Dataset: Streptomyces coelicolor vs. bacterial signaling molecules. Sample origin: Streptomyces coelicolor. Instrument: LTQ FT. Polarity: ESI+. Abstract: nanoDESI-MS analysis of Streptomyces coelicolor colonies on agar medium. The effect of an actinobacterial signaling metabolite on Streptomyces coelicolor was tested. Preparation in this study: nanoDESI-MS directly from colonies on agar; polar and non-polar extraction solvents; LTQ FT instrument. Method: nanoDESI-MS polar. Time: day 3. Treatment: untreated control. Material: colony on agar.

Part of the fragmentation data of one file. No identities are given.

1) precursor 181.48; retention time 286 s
BIG PEAKS at m/z 135.91 164.93.
MID-SIZE PEAKS at m/z 118.89.
SMALL PEAKS at m/z 162.98 163.93.

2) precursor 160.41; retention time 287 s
BIG PEAKS at m/z 140.73 142.80 148.68 151.55 157.49.
MID-SIZE PEAKS at m/z 117.78 136.46 152.09.

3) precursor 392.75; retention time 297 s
BIG PEAKS at m/z 175.03 230.13 237.99 245.89 252.09 253.09 295.12 377.21 378.25.
MID-SIZE PEAKS at m/z 160.98 226.07 239.02 264.07 266.05 278.08 280.16 281.07 282.13 292.13 293.06 294.10 296.18 306.20 320.21 321.08 334.22 348.16 360.25 361.24 375.21 376.22 379.25.
SMALL PEAKS at m/z 173.98 240.13 309.15 374.04.

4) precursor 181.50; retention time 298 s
BIG PEAKS at m/z 135.97 164.95.
MID-SIZE PEAKS at m/z 118.90 160.51.
SMALL PEAKS at m/z 136.95 162.97 163.99 169.26.

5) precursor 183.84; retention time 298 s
BIG PEAKS at m/z 164.98 165.96.
MID-SIZE PEAKS at m/z 136.92 138.00 155.00 166.96 171.45 174.36.
SMALL PEAKS at m/z 88.88 108.93 124.89 136.08 138.89 140.10 152.92 153.49 154.04 156.13 160.46 162.39 172.05 174.94 175.56.

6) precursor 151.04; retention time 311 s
BIG PEAKS at m/z 103.85 132.87.
MID-SIZE PEAKS at m/z 109.85.
SMALL PEAKS at m/z 80.91 127.78 131.90 133.89 139.29.

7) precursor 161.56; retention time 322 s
BIG PEAKS at m/z 59.86 89.85 102.85 114.88 129.93 132.91 142.93 143.93 151.44 152.17.
MID-SIZE PEAKS at m/z 83.95 101.96 113.01 115.98 116.83 118.01 130.52 134.93 139.86 145.01.
SMALL PEAKS at m/z 71.94 84.84 94.93 97.97 100.86 118.85 119.85 125.82 131.36 131.89 133.91 139.33 146.10 149.33 152.96 159.80.

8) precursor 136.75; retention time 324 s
BIG PEAKS at m/z 115.00 118.90 123.82 124.38 127.33 132.93.
MID-SIZE PEAKS at m/z 57.93 58.94 68.85 69.88 73.98 86.08 94.89 96.38 97.00 107.95 112.80 115.71 117.87 120.06 124.97 128.11 133.80.
SMALL PEAKS at m/z 78.91 80.97 90.99 95.83 108.89 113.67 122.65 125.50 126.00 128.91 135.02.

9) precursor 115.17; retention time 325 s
BIG PEAKS at m/z 100.78 101.54 106.58 115.49.
MID-SIZE PEAKS at m/z 99.75 108.86.
SMALL PEAKS at m/z 105.09.

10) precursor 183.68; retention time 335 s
BIG PEAKS at m/z 164.91 165.94 174.34.
MID-SIZE PEAKS at m/z 136.93 137.93 166.98 171.41.
SMALL PEAKS at m/z 108.97 123.05 124.85 126.93 136.08 140.00 141.79 147.94 153.05 154.04 154.97 155.96 160.49 162.41 175.07.

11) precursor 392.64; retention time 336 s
BIG PEAKS at m/z 174.98 230.12 238.06 252.11 295.14 377.18 378.21.
MID-SIZE PEAKS at m/z 160.03 160.96 226.04 239.08 245.95 253.09 266.11 278.12 279.12 280.11 281.16 292.18 294.16 296.15 306.12 309.21 320.15 334.16 360.24 361.21 375.20 376.23.
SMALL PEAKS at m/z 240.05 254.10 293.14 307.16 308.16 321.24 373.15.

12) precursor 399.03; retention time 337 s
BIG PEAKS at m/z 250.04 298.07 380.14 381.94.
MID-SIZE PEAKS at m/z 206.95 381.08.
SMALL PEAKS at m/z 135.90 139.97 187.01 229.99 245.90 250.99 251.96 264.15 270.03 283.07 284.10 309.07 382.88.

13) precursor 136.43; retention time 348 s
BIG PEAKS at m/z 114.95 118.91 123.79 124.49 132.84.
MID-SIZE PEAKS at m/z 58.96 68.89 69.95 90.96 94.89 95.62 96.47 97.46 115.79 125.14 127.35 128.05 133.46 134.08.
SMALL PEAKS at m/z 57.86 70.95 71.70 74.00 85.91 87.29 106.03 108.08 118.17 119.77 136.45.

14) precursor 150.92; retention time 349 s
BIG PEAKS at m/z 103.87 132.86.
MID-SIZE PEAKS at m/z 109.84.
SMALL PEAKS at m/z 80.83 127.79 131.93 133.85 139.22.

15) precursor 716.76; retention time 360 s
BIG PEAKS at m/z 319.27 397.21 398.22 401.25 515.39 516.35 597.34 598.35.
MID-SIZE PEAKS at m/z 320.20 402.24 519.30.
SMALL PEAKS at m/z 283.09 284.18 321.32 399.31 484.28 517.38 599.31 697.49.

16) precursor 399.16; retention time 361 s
BIG PEAKS at m/z 250.05 298.03 381.99.
MID-SIZE PEAKS at m/z 380.15 381.10.
SMALL PEAKS at m/z 136.01 186.97 207.09 245.99 250.96 251.92 264.03 270.01 283.11 284.08 308.06 309.04 325.25 338.90 355.11 383.04.

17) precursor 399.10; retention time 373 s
BIG PEAKS at m/z 249.95 298.04 381.95.
MID-SIZE PEAKS at m/z 206.92 380.17 381.13.
SMALL PEAKS at m/z 136.02 207.93 230.01 245.96 250.97 252.04 264.02 269.94 283.07 284.07 309.07 382.95.

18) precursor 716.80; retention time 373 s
BIG PEAKS at m/z 319.18 397.26 401.15 515.36 597.28 598.25.
MID-SIZE PEAKS at m/z 320.19 398.26 402.26 516.36.
SMALL PEAKS at m/z 283.15 284.13 399.30 484.30 517.49 519.48 599.42 697.54.

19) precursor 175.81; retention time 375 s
BIG PEAKS at m/z 73.00 154.93 166.45 167.06.
MID-SIZE PEAKS at m/z 57.69 84.64 125.00 126.78 145.89 151.96 161.13 162.07.
SMALL PEAKS at m/z 58.23 132.32 136.41 149.98.

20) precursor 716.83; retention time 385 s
BIG PEAKS at m/z 319.16 397.24 398.24 401.15 515.41 597.37 598.36.
MID-SIZE PEAKS at m/z 320.28 402.22 516.40 596.81.
SMALL PEAKS at m/z 283.18 284.12 321.23 517.31 519.25 599.41.

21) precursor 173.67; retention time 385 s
BIG PEAKS at m/z 126.89 127.96 129.03 145.98 155.02 155.96 160.39 163.28.
MID-SIZE PEAKS at m/z 84.04 91.01 94.90 116.93 118.00 130.90 136.95 141.50 143.37 144.05 144.98 151.45 156.91 157.96 158.76 161.07 164.05 164.55 165.21 173.88.
SMALL PEAKS at m/z 60.04 86.86 112.94 115.95 132.04 146.87 152.00 165.93.

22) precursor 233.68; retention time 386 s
BIG PEAKS at m/z 103.99 117.94 205.05 214.96 216.01 217.05.
MID-SIZE PEAKS at m/z 85.90 116.02 162.10 163.03 164.92 172.91 173.94 174.99 186.97 187.91 189.01 189.99 190.90 191.90 197.10 202.79 205.94 209.89 223.85 224.74.
SMALL PEAKS at m/z 93.92 131.85 132.97 144.09 150.10 152.88 163.97 185.30 206.93 212.55.

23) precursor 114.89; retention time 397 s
BIG PEAKS at m/z 69.84 85.88.
MID-SIZE PEAKS at m/z 86.89 95.86 96.87.
SMALL PEAKS at m/z 78.82 102.34.

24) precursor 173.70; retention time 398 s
BIG PEAKS at m/z 126.93 127.99 128.98 131.01 144.97 145.99 154.96 155.91 160.60.
MID-SIZE PEAKS at m/z 69.95 72.95 83.98 98.76 100.93 104.93 113.02 115.97 131.96 143.95 146.90 151.53 158.38 159.09 163.33 163.92 164.90 165.61 168.12.
SMALL PEAKS at m/z 86.87 90.91 116.91 129.89 147.81 149.56 152.29 159.98.

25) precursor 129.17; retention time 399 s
BIG PEAKS at m/z 81.97 83.91 99.93.
MID-SIZE PEAKS at m/z 82.86 104.96.
SMALL PEAKS at m/z 85.00 109.73.

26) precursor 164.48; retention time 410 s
BIG PEAKS at m/z 120.88 142.92 145.95 146.87 151.74.
MID-SIZE PEAKS at m/z 118.94 119.80 121.91 122.87 136.04 137.06 143.57 152.44.
SMALL PEAKS at m/z 59.82 60.91 94.96 102.85.

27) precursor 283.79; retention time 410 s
BIG PEAKS at m/z 192.36 193.04 265.00 273.52 274.29.
MID-SIZE PEAKS at m/z 165.95 219.01 266.00.
SMALL PEAKS at m/z 139.90 151.06 151.88 153.94 156.03 162.76 167.08 168.98 169.97 182.10 183.23 193.56 238.97 240.21 246.92 267.18.

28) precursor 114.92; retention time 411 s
BIG PEAKS at m/z 69.85 85.82 96.86.
MID-SIZE PEAKS at m/z 78.91 86.90 95.87.
SMALL PEAKS at m/z 67.96 71.93 97.84 102.27.

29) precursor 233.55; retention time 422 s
BIG PEAKS at m/z 205.04 215.00 215.98.
MID-SIZE PEAKS at m/z 85.93 103.96 117.92 162.10 172.01 172.93 175.11 176.21 187.07 187.96 189.07 190.03 191.04 196.99 202.96 206.01 214.15 216.95 223.52 224.07.
SMALL PEAKS at m/z 96.70 127.01 135.96 142.93 147.09 152.99 159.02 160.85 163.05 164.81 174.08 177.01 192.22.

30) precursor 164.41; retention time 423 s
BIG PEAKS at m/z 120.88 142.94 145.97 146.87 151.78.
MID-SIZE PEAKS at m/z 59.83 94.90 118.89 119.85 121.90 122.89 136.10 136.93 143.47 152.38.
SMALL PEAKS at m/z 60.82 100.01 102.88 103.96 104.94 133.12 135.07 144.86 153.03 155.35 160.95.

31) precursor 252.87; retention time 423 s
BIG PEAKS at m/z 83.88 118.94 148.87 185.03 192.90 200.99 208.02 234.04 235.01.
MID-SIZE PEAKS at m/z 85.90 100.96 102.00 135.97 155.05 164.91 167.97 185.98 192.08 193.91 207.04 208.93 224.17 236.01 243.52.
SMALL PEAKS at m/z 85.04 103.15 137.08 154.03 166.96 178.94 195.06 210.07 210.93 225.12 242.80 244.19.

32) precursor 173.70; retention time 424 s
BIG PEAKS at m/z 127.00 128.03 128.95 131.03 144.88 145.78 154.92 156.05 158.76 165.28.
MID-SIZE PEAKS at m/z 69.97 82.77 83.86 86.93 94.95 105.00 113.01 116.13 132.03 142.43 142.99 143.97 146.92 149.08 151.46 157.10 158.05 160.62 162.58 163.34 163.93 165.98 167.21 170.42.
SMALL PEAKS at m/z 118.01 121.08.

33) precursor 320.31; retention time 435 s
BIG PEAKS at m/z 201.00 204.06 261.06 301.12 302.11 303.05.
MID-SIZE PEAKS at m/z 140.06 158.88 173.88 190.95 202.08 230.07 245.96 248.15 259.02 259.98 262.12 273.08 274.06 275.10 276.05 277.03 289.02 292.07 297.01 304.05 311.98.
SMALL PEAKS at m/z 104.89 156.08 202.98 213.92 229.21 231.07 278.13 284.17 310.32.

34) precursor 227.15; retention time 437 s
BIG PEAKS at m/z 181.10 208.05 208.96.
MID-SIZE PEAKS at m/z 167.02 199.98 210.17.
SMALL PEAKS at m/z 70.92 160.25 164.24 171.00 173.95 179.92 183.96 196.92 199.26.

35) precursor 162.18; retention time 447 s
BIG PEAKS at m/z 59.85 101.96 102.88 117.90 129.96 132.92 142.90 143.93 151.96.
MID-SIZE PEAKS at m/z 83.88 89.89 114.97 115.90 130.90 131.58 133.92 135.07 139.41 144.91 152.46 153.03.
SMALL PEAKS at m/z 82.85 84.93 94.92 97.82 101.02 116.91 118.90 119.88 120.93 126.03 140.19 153.63.

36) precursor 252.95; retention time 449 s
BIG PEAKS at m/z 184.99 194.04 194.96 235.07 237.07.
MID-SIZE PEAKS at m/z 83.84 101.91 119.04 135.93 140.00 148.85 164.94 192.90 201.04 207.09 208.03 209.03 211.96 234.12 236.08 243.79.
SMALL PEAKS at m/z 85.86 101.06 149.77 154.96 162.78 167.97 185.99 200.12 202.16 210.08 220.13 222.05 224.01 225.04 243.04.

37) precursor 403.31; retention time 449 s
BIG PEAKS at m/z 185.01 219.05 303.25.
MID-SIZE PEAKS at m/z 167.94 186.24 203.09 220.31 304.42 385.08.
SMALL PEAKS at m/z 165.11 219.67 290.21.

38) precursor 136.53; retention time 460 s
BIG PEAKS at m/z 94.87 107.97 118.92 123.89 124.63 127.27 132.98 133.94.
MID-SIZE PEAKS at m/z 58.92 68.96 69.93 86.07 90.85 96.88 106.92 108.91 112.99 114.81 115.36 118.05 119.98 121.63 125.40 125.97 128.02 129.04 130.95.
SMALL PEAKS at m/z 56.77 70.90 78.73 81.90 83.95 87.41 96.15 100.55 104.13.

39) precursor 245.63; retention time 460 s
BIG PEAKS at m/z 119.96 128.95 156.04 173.95 180.96 185.03 186.01 199.97 201.06 216.99 227.05 228.05 229.11.
MID-SIZE PEAKS at m/z 83.89 120.84 130.03 147.09 156.99 158.13 169.40 171.05 175.09 182.04 182.92 187.02 199.11 201.99 203.10 209.94 212.00 215.01 217.99 230.06 235.64 236.21 237.15.

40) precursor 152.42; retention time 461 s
BIG PEAKS at m/z 80.86 109.91 110.87 133.91 134.86 139.72.
MID-SIZE PEAKS at m/z 70.92 83.96 94.91 105.81 108.01 108.98 122.90 123.90 128.89 130.96 142.49 143.01.
SMALL PEAKS at m/z 81.95 106.87 118.05 119.16 121.01 125.06 127.85 133.00 135.91 143.68.
